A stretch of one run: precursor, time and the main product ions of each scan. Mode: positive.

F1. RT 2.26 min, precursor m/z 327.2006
[327.197 : 100; 325.198 : 10; 325.150 : 16; 325.125 : 14; 293.174 : 15; 285.282 : 8; 267.258 : 11; 266.070 : 19; 263.157 : 8; 253.171 : 9; 249.128 : 10; 229.148 : 9; 225.155 : 12; 217.154 : 9; 216.128 : 8; 197.130 : 27; 187.105 : 8; 177.108 : 10; 169.140 : 12; 133.083 : 37; 117.091 : 10; 89.056 : 11]

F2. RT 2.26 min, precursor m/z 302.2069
[302.211 : 30; 287.125 : 16; 283.174 : 11; 268.064 : 17; 267.232 : 27; 265.101 : 21; 243.130 : 28; 243.024 : 14; 235.062 : 23; 210.112 : 25; 207.047 : 15; 205.129 : 17; 171.114 : 100; 159.074 : 25; 153.121 : 21; 146.098 : 6; 143.110 : 39; 139.057 : 15; 134.106 : 36; 132.090 : 23; 130.092 : 19; 95.056 : 17]

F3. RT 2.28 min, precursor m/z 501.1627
[501.161 : 100; 498.288 : 7; 484.237 : 8; 469.212 : 6; 369.120 : 6; 365.154 : 7; 352.175 : 6; 343.187 : 7; 339.227 : 7; 331.215 : 7; 328.104 : 9; 311.164 : 7; 295.106 : 6; 275.102 : 15; 264.176 : 6; 252.110 : 5; 233.115 : 7; 182.084 : 7; 177.110 : 8; 175.098 : 6; 174.021 : 8; 86.093 : 8]

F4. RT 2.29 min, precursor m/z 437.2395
[392.320 : 21; 356.183 : 84; 353.036 : 38; 340.910 : 72; 272.131 : 58; 261.140 : 100; 257.135 : 84; 253.117 : 72; 237.122 : 56; 234.160 : 68; 222.998 : 36; 221.129 : 47; 193.106 : 63; 180.123 : 77; 165.090 : 53; 120.094 : 72]

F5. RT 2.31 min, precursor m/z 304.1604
[304.165 : 100; 302.193 : 20; 302.122 : 18; 288.147 : 21; 287.135 : 39; 262.128 : 21; 262.084 : 14; 259.115 : 14; 245.182 : 11; 205.138 : 18; 205.093 : 59; 196.107 : 21; 193.190 : 17; 188.066 : 27; 188.048 : 12; 185.179 : 28; 183.153 : 15; 173.081 : 16; 172.116 : 16; 160.070 : 17; 149.098 : 23; 107.042 : 11]

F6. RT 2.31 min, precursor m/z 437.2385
[435.215 : 78; 419.195 : 49; 412.224 : 52; 403.132 : 57; 393.177 : 49; 349.145 : 56; 340.155 : 48; 315.171 : 54; 309.101 : 54; 275.149 : 51; 271.096 : 50; 263.111 : 51; 257.244 : 100; 246.163 : 79; 233.151 : 71; 232.107 : 63; 198.105 : 51; 180.045 : 73; 176.087 : 56; 171.072 : 53; 169.089 : 50; 166.050 : 76]

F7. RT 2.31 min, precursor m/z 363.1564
[361.206 : 36; 345.176 : 37; 337.191 : 58; 318.205 : 26; 317.160 : 26; 306.183 : 28; 306.150 : 23; 305.153 : 100; 304.234 : 38; 301.145 : 25; 275.156 : 23; 269.155 : 40; 259.237 : 52; 253.102 : 33; 249.090 : 33; 241.136 : 34; 215.064 : 41; 213.158 : 35; 209.120 : 35; 201.124 : 23; 170.087 : 40; 100.075 : 56]

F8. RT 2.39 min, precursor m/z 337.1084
[337.105 : 100; 335.235 : 23; 335.152 : 23; 331.215 : 15; 321.133 : 12; 319.153 : 17; 315.198 : 11; 303.085 : 15; 295.172 : 9; 277.009 : 14; 243.107 : 21; 237.150 : 5; 237.087 : 20; 197.051 : 17; 144.122 : 23; 143.115 : 22; 120.086 : 28; 113.020 : 24]

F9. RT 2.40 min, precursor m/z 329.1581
[313.043 : 27; 296.206 : 26; 270.124 : 31; 266.108 : 26; 258.157 : 27; 217.085 : 26; 215.138 : 33; 214.156 : 25; 213.156 : 53; 213.065 : 31; 211.156 : 53; 198.144 : 27; 197.120 : 52; 183.135 : 36; 177.094 : 32; 173.066 : 37; 172.131 : 73; 169.132 : 100; 137.076 : 54; 136.074 : 69; 107.048 : 38; 92.059 : 38]

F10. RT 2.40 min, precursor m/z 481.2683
[481.267 : 100; 444.230 : 6; 438.240 : 8; 419.103 : 6; 393.099 : 7; 372.242 : 7; 369.037 : 9; 351.051 : 6; 339.137 : 5; 332.104 : 5; 298.098 : 5; 275.112 : 6; 267.099 : 5; 265.141 : 7; 265.068 : 6; 253.122 : 6; 251.125 : 11; 225.093 : 8; 217.096 : 8; 209.080 : 8; 181.052 : 8; 112.076 : 11]

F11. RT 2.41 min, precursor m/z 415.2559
[413.215 : 76; 413.182 : 42; 386.267 : 66; 371.203 : 55; 369.194 : 45; 342.203 : 42; 329.188 : 50; 327.210 : 38; 298.143 : 46; 293.130 : 48; 263.123 : 56; 262.137 : 39; 222.106 : 60; 215.138 : 41; 211.092 : 73; 196.127 : 29; 187.101 : 68; 177.114 : 73; 166.060 : 36; 163.087 : 67; 155.986 : 48; 133.086 : 100]

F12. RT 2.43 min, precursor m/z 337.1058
[335.114 : 63; 311.203 : 84; 299.870 : 49; 283.170 : 62; 268.263 : 66; 219.114 : 81; 212.152 : 70; 210.108 : 68; 201.088 : 53; 191.110 : 68; 176.098 : 68; 173.123 : 66; 171.114 : 74; 167.056 : 77; 166.086 : 84; 164.118 : 72; 143.118 : 65; 111.053 : 100; 110.066 : 76; 91.054 : 92]

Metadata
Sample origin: Homo sapiens
MS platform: maXis
Preparation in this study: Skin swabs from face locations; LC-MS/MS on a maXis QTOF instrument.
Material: facial skin swab
Treatment: Colgate facial cleanser
Time: day 14, 4 hours after use
Study: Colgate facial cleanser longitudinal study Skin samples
